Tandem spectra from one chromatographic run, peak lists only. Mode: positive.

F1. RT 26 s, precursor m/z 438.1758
mzs: [312.1441,420.1649,164.1064,294.1335,438.1749,136.1107,313.1478,421.1690,310.1281,222.1119,165.1089,295.1361,402.1546,127.0387,422.1728,384.1444,292.1158,314.1501,266.1399,248.1265,255.0823,190.1206]
intensities: [9999,6357,5512,3674,3261,1691,1597,1420,1076,832,586,579,399,345,289,258,248,245,241,238,235,234]

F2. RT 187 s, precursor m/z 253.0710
mzs: [205.0492,121.0272,206.0506,235.0608,207.0591,131.0471,123.0426,95.0447]
intensities: [9999,6327,1295,480,450,400,362,301]

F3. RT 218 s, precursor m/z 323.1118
mzs: [178.0860,151.0746,263.0915,206.0562,179.0895,163.0630,119.0479,264.0964,311.1174,177.0500,209.0260,231.0631]
intensities: [9999,2683,1953,1567,691,658,620,604,553,515,360,327]

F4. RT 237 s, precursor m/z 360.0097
mzs: [206.1169,151.0730,189.0910,327.1594,158.0726,207.1196,174.0692,165.0918,177.0902,358.1954,190.0910,296.1427,177.0565,281.1194,315.1578,149.0230,150.0700,312.1346,269.1172,297.1100,191.0925,159.0781]
intensities: [9999,5605,4126,1485,1418,1351,1174,1076,941,917,911,892,819,709,673,636,630,630,623,593,556,519]

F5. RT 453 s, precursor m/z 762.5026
mzs: [623.5024,625.5186,184.0729,624.5112,621.4841,762.5073,626.5225,164.0082,719.4649,339.2884,599.5060,622.4880,313.2724,354.2801,239.2377,385.2749,760.5843,600.5069,282.2794,120.9661,203.1806,720.4651]
intensities: [9999,5820,4560,3488,2253,2012,1865,1589,1235,1157,1068,880,754,726,648,600,464,459,392,388,388,362]

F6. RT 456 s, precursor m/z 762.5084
mzs: [623.5037,625.5184,184.0734,624.5063,621.4858,762.5043,164.0080,339.2887,626.5204,719.4667,599.5032,622.4874,120.9653,313.2768,720.4630,239.2378,385.2800,760.5844,119.0855,354.2805,109.1010,203.1757]
intensities: [9999,5092,4484,4067,2824,2384,1629,1562,1456,1164,1160,1053,767,705,606,601,552,536,473,419,384,339]

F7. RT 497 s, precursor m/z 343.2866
mzs: [184.0723,264.2682,124.9984,265.2695,185.0795,256.2593,96.0811,86.0953]
intensities: [9999,7509,1791,1579,737,525,461,403]

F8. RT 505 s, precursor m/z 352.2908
mzs: [184.0730,264.2681,124.9993,265.2715,185.0774,86.0956,256.2637,82.0647]
intensities: [9999,7309,2135,1333,619,591,294,272]

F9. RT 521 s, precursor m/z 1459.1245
mzs: [184.0730,703.5745,756.5543,1459.1281,757.5581,704.5782,185.0759,725.5610,705.5834,939.6268,726.5629,758.5612]
intensities: [9999,2088,1806,1213,840,752,518,393,245,230,226,204]

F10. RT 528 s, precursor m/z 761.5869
mzs: [184.0728,185.0761,625.5197,758.5598,186.0780,623.5051,124.9985,759.5656]
intensities: [9999,2182,1172,979,915,457,265,258]

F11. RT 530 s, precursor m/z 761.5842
mzs: [184.0729,185.0766,625.5191,758.5615,186.0779,623.5034,124.9988,759.5641,757.5557,339.2903]
intensities: [9999,2243,1315,1066,834,505,256,248,211,204]

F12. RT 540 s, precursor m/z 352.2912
mzs: [184.0728,264.2690,124.9986,265.2723,86.0961,185.0763,256.2625,82.0656]
intensities: [9999,6445,1617,1127,489,426,361,215]

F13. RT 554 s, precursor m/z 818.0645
mzs: [184.0726,806.5690,645.4861,769.4767,185.0763,807.5728,146.9804,646.4914,770.4803,816.5550,677.5473,808.5765,623.5013,86.0958,186.0820]
intensities: [9999,1455,1252,1006,668,632,567,459,415,283,279,275,249,231,222]

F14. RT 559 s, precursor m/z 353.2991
mzs: [184.0730,264.2669,124.9998,86.0970,185.0733,265.2710]
intensities: [9999,2320,2181,472,440,431]

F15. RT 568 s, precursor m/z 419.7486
mzs: [184.0739,163.0165,189.0014,124.9979,179.0056,185.0118,203.0215,174.9881,169.0144,154.9994,157.0124,358.1659,191.0086,156.9956,177.0235,181.0171,201.0183,86.0957,153.9923,131.0025,168.9954,217.0273]
intensities: [9999,7543,3181,3100,2281,2214,2013,1972,1838,1811,1798,1771,1717,1665,1490,1450,1423,1369,1369,1329,1235,1221]

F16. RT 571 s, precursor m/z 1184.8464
mzs: [184.0729,804.5516,782.5682,805.5551,783.5737,745.4794,621.4874,746.4817,806.5557,784.5768,622.4903,146.9798,185.0752,785.5757,807.5673]
intensities: [9999,6264,4489,2722,2312,2119,1225,962,845,767,622,481,459,219,208]

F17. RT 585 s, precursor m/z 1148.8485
mzs: [184.0732,780.5515,758.5714,781.5552,759.5732,721.4796,146.9806,782.5581,597.4871,722.4838,760.5717,185.0766,598.4890,575.5050,723.4869]
intensities: [9999,7201,5146,3120,2295,1883,813,767,748,715,655,616,392,346,201]

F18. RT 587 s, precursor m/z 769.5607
mzs: [184.0730,625.5200,626.5211,627.5320,597.4866,758.5676,185.0767,721.4769,759.5775,146.9807,628.5339,575.5066,722.4843,598.4899,341.3057]
intensities: [9999,2167,1113,983,774,760,719,646,522,494,318,281,281,255,218]

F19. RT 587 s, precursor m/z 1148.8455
mzs: [184.0729,780.5524,758.5697,781.5562,759.5739,721.4799,146.9803,782.5560,722.4786,597.4890,760.5767,185.0771,598.4893,575.5031,86.0954,723.4872]
intensities: [9999,7040,4985,2932,2168,1889,867,779,772,765,608,497,418,298,242,242]

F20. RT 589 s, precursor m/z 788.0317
mzs: [184.0729,185.0763,502.3293,478.3279,784.5764,186.0766,575.5043,503.3305,651.5355,479.3326,785.5786,496.2342]
intensities: [9999,1692,1312,879,600,566,452,386,275,248,232,207]

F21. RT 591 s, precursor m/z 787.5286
mzs: [184.0728,185.0760,651.5343,502.3286,478.3281,784.5742,186.0770,124.9996,575.4999,783.5676,503.3306,479.3310]
intensities: [9999,1649,1147,911,628,552,475,326,298,265,254,217]

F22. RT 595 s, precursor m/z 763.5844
mzs: [184.0731,185.0762,760.5766,186.0778,761.5795,759.5735,124.9995]
intensities: [9999,2583,1393,1064,346,243,239]

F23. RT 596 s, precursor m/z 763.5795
mzs: [184.0732,185.0763,760.5768,186.0776,761.5793,124.9994,759.5739]
intensities: [9999,2522,1312,1054,331,252,237]

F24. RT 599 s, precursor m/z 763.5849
mzs: [184.0730,185.0764,760.5763,186.0776,761.5801,124.9992,759.5739]
intensities: [9999,2561,1350,1074,330,242,237]

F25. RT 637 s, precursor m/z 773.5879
mzs: [184.0730,385.2742,629.5413,628.5388,185.0763,386.2769,392.2923,342.3094,341.3054,630.5443,773.5884,307.2994,635.5407,627.5358,186.0780,770.5922,294.3144]
intensities: [9999,3340,2334,1444,900,685,626,555,461,432,424,417,286,267,251,204,200]

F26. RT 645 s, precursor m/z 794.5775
mzs: [184.0731,653.5513,654.5541,185.0764,655.5574,651.5362]
intensities: [9999,4646,2355,766,518,260]

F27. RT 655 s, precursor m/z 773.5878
mzs: [184.0730,385.2740,629.5423,185.0758,628.5408,392.2903,773.5893,342.3076,341.3044,386.2774,307.2998,630.5447]
intensities: [9999,1915,1291,745,674,402,333,297,286,276,272,223]

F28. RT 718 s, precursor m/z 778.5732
mzs: [146.9810,723.4937,599.5007,577.5203,724.4982,600.5070,637.5552,578.5209,638.5580,184.0721,164.9910,86.0965,467.2527,239.2359,478.3279,354.2797,639.5651,504.3375,441.2335,526.3300,265.2488]
intensities: [9999,8359,6689,4526,2400,2199,1711,1484,1209,1040,797,557,493,313,301,260,233,231,211,211,207]

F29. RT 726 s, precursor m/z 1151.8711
mzs: [184.0730,782.5680,760.5872,783.5721,761.5878,723.4934,146.9800,724.5016,784.5757,600.5049,599.4977,756.5514,762.5884,577.5153,185.0761,757.5536,573.4762,760.4877,697.4857,774.6038]
intensities: [9999,8080,4960,3701,2024,1699,1218,920,920,800,680,605,585,470,465,348,325,273,229,213]

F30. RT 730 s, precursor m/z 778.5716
mzs: [146.9810,723.4943,599.4995,577.5173,637.5571,724.4991,600.5034,638.5583,578.5262,86.0957,164.9926,467.2558,184.0745,265.2538,639.5677,239.2380,441.2352,478.3279]
intensities: [9999,6547,5991,4450,2549,2113,1808,1289,1246,999,822,449,426,391,298,286,273,215]

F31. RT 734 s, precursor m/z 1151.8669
mzs: [782.5670,184.0728,760.5845,783.5717,761.5845,723.4974,146.9819,599.4999,724.4968,784.5740,185.0770,756.5500,762.5904,86.0965,577.5182,757.5598,600.4957,725.5148,697.4789,783.4670]
intensities: [9999,9740,5654,3877,2495,2115,1249,1181,892,801,719,677,633,503,474,445,401,318,306,239]

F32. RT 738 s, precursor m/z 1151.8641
mzs: [184.0738,782.5682,760.5853,783.5733,761.5892,723.5010,599.5009,784.5636,724.4932,146.9807,600.5030,756.5551,185.0758,577.5244,762.5944,757.5518]
intensities: [9999,7660,5097,3725,2551,2245,1084,997,980,810,691,638,472,414,391,254]

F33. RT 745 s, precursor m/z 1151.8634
mzs: [184.0720,782.5671,760.5871,783.5695,761.5865,723.4944,784.5682,599.4965,724.5043,756.5520,146.9836,185.0755,600.5024,760.5068,762.6006,757.5582,782.4515,774.6066,785.5626,578.5330,762.5553,758.5692]
intensities: [9999,9198,4309,3159,1988,1848,920,861,837,744,690,498,479,428,394,314,272,251,238,226,226,207]

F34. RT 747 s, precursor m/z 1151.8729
mzs: [184.0725,782.5673,760.5873,783.5709,723.4954,761.5890,146.9820,784.5763,599.4992,756.5547,185.0792,724.5010,762.5986,577.5178,600.5023,757.5578,124.9999,697.4846,578.5192]
intensities: [9999,8334,4209,3598,2357,2030,1537,1023,937,782,726,718,704,546,359,313,268,262,206]

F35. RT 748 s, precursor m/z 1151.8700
mzs: [184.0732,782.5692,760.5846,783.5714,761.5905,723.4931,724.4946,784.5767,146.9799,762.5874,599.4969,756.5453,757.5587,164.9911,600.5116,185.0728,697.4876,577.5178,725.5028,785.5759]
intensities: [9999,7997,5146,4253,2298,2141,1130,953,892,695,598,535,431,365,332,317,294,271,258,205]

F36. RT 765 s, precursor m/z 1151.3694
mzs: [184.0739,782.5686,760.5859,783.5703,761.5878,723.4908,756.5532,784.5779,599.4933,185.0745,724.5048,146.9825,762.5911,600.4996,757.5601,783.4753,577.5349,697.4627,725.5084]
intensities: [9999,7861,5190,3955,1986,1745,1048,935,890,857,833,783,543,535,298,267,262,218,218]

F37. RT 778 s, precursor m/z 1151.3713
mzs: [184.0728,782.5667,760.5849,783.5695,761.5895,723.4931,146.9814,724.5006,784.5755,599.4987,185.0769,756.5534,762.5969,577.5159,760.5020,600.5040,757.5528,86.0961,725.4965,164.9910,198.0895]
intensities: [9999,8202,4970,3889,2514,1938,1252,1202,1202,895,845,839,702,434,360,356,293,282,221,217,203]

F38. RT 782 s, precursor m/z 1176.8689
mzs: [184.0726,782.5678,760.5866,783.5696,832.5856,723.4963,810.5999,833.5854,761.5883,784.5715,146.9832,599.4978,756.5471,773.5063,811.6036,724.5016,185.0758,649.5154,600.5090,774.5105,651.5204,186.0753]
intensities: [9999,6083,3606,3039,2452,2132,2052,1496,1339,962,868,815,798,674,664,569,488,474,394,316,302,299]

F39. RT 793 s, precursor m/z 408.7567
mzs: [355.1937,163.0152,189.0051,354.1950,124.9998,184.0739,86.0957,174.9899,185.0113,335.1663,203.0200,199.0028,356.1983,181.0272,191.0020,336.1826,331.2174,199.0248,353.1799,337.1842,157.0143,153.0202]
intensities: [9999,9018,7914,7533,6596,6430,6293,4726,3340,3091,2810,2768,2472,2440,2431,2368,2319,2279,2023,1991,1982,1942]

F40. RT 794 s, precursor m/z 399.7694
mzs: [339.2203,357.2307,331.2151,340.2238,163.0153,321.2097,124.9986,313.2054,86.0963,358.2340,184.0731,332.2194,198.9675,349.2272,181.0253,216.9770,295.1947,322.2145,115.9618,359.2376,228.9798,180.9563]
intensities: [9999,4206,2912,1983,1859,1671,1237,1045,965,883,820,481,380,342,337,318,281,261,229,227,225,222]

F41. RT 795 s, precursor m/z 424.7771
mzs: [343.1950,361.2049,163.0155,355.1923,184.0717,339.2195,124.9983,86.0959,344.1986,335.1678,362.2080,357.2335,331.2147,353.1767,419.2565,337.1828,181.0264,189.0047,356.1989,341.2368,321.2066,359.2471]
intensities: [9999,4216,3298,3152,1712,1603,1572,1481,1418,1150,971,958,929,877,843,823,781,776,716,632,609,552]

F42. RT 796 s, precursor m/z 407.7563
mzs: [355.1932,335.1675,163.0154,353.1786,124.9991,184.0727,337.1839,356.1966,86.0957,256.0028,333.1529,181.0266,336.1694,331.2166,327.1619,330.0417,354.1793,214.9408,165.0339,257.0846,151.0205,179.0523]
intensities: [9999,4170,3996,2995,2751,2182,2046,1933,1853,1450,1324,1055,975,890,799,759,709,665,659,621,598,580]

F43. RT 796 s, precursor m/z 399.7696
mzs: [339.2202,357.2311,331.2162,163.0154,340.2220,321.2135,133.9695,313.2060,358.2353,125.0002,86.0973,115.9592,184.0712,181.0268,335.1690,198.9682,332.2203,322.2127,151.9804,295.1938,213.9592,341.2279]
intensities: [9999,4536,3088,2319,2215,1532,1236,1077,1039,923,899,896,845,616,587,436,398,388,351,345,332,318]

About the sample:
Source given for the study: food fermentation metagenome
Mass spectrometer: maXis
Run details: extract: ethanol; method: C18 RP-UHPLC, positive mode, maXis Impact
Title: GFOP - Food - Plate6 chocolate tea egg
